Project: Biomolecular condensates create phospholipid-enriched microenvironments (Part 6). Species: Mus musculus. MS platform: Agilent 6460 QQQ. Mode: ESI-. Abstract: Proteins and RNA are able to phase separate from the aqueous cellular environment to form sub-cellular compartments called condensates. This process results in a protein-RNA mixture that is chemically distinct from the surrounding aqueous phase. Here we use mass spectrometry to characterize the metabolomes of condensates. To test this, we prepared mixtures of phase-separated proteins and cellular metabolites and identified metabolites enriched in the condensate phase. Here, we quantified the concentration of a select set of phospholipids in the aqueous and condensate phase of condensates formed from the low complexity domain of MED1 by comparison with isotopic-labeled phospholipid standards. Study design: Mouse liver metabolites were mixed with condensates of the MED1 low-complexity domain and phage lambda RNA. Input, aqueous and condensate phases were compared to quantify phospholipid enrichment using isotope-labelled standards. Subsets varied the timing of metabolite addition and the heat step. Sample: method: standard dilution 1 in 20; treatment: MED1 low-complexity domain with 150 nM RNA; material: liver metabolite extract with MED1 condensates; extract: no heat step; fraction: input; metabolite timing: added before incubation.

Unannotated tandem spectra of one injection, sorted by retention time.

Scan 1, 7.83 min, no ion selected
255.200 (100)

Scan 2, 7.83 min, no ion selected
255.200 (100)

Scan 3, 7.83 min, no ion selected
288.290 (100)

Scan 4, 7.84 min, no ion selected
241.200 (100)

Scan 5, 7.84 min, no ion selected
241.000 (100)

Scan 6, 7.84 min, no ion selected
255.200 (100)

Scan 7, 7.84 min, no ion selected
255.200 (100)

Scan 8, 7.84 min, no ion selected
255.200 (100)

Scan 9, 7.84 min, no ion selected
255.200 (100)

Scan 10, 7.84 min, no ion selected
288.290 (100)

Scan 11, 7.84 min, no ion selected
241.200 (100)

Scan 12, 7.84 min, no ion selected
241.000 (100)

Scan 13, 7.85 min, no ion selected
255.200 (100)

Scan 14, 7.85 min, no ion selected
255.200 (100)

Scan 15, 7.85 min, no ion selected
255.200 (100)

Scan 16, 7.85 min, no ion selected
255.200 (100)

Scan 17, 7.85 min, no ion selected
288.290 (100)

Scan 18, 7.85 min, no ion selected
241.200 (100)

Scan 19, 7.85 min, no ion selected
241.000 (100)

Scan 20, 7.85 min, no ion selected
255.200 (100)

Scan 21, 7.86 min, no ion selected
255.200 (100)

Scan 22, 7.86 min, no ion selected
255.200 (100)

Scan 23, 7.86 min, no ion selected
255.200 (100)

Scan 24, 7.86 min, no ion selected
288.290 (100)

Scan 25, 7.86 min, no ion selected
241.200 (100)

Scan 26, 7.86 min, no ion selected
241.000 (100)

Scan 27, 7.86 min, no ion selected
255.200 (100)

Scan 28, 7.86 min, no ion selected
255.200 (100)

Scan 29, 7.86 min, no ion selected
255.200 (100)

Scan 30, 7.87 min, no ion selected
255.200 (100)

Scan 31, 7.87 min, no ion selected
288.290 (100)

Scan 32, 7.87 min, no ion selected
241.200 (100)

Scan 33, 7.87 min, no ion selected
241.000 (100)

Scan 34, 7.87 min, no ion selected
255.200 (100)

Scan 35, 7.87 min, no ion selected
255.200 (100)

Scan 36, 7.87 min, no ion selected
255.200 (100)

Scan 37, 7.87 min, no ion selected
255.200 (100)

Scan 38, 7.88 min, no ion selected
288.290 (100)

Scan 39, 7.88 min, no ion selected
241.200 (100)

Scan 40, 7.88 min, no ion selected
241.000 (100)

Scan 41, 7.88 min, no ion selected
255.200 (100)

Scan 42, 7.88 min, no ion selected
255.200 (100)

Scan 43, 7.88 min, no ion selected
255.200 (100)

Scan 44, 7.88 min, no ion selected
255.200 (100)

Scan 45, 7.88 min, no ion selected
288.290 (100)

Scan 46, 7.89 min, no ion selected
241.200 (100)

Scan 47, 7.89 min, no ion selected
241.000 (100)

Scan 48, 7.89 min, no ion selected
255.200 (100)

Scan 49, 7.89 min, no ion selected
255.200 (100)

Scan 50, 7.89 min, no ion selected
255.200 (100)

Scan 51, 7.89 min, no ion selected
255.200 (100)
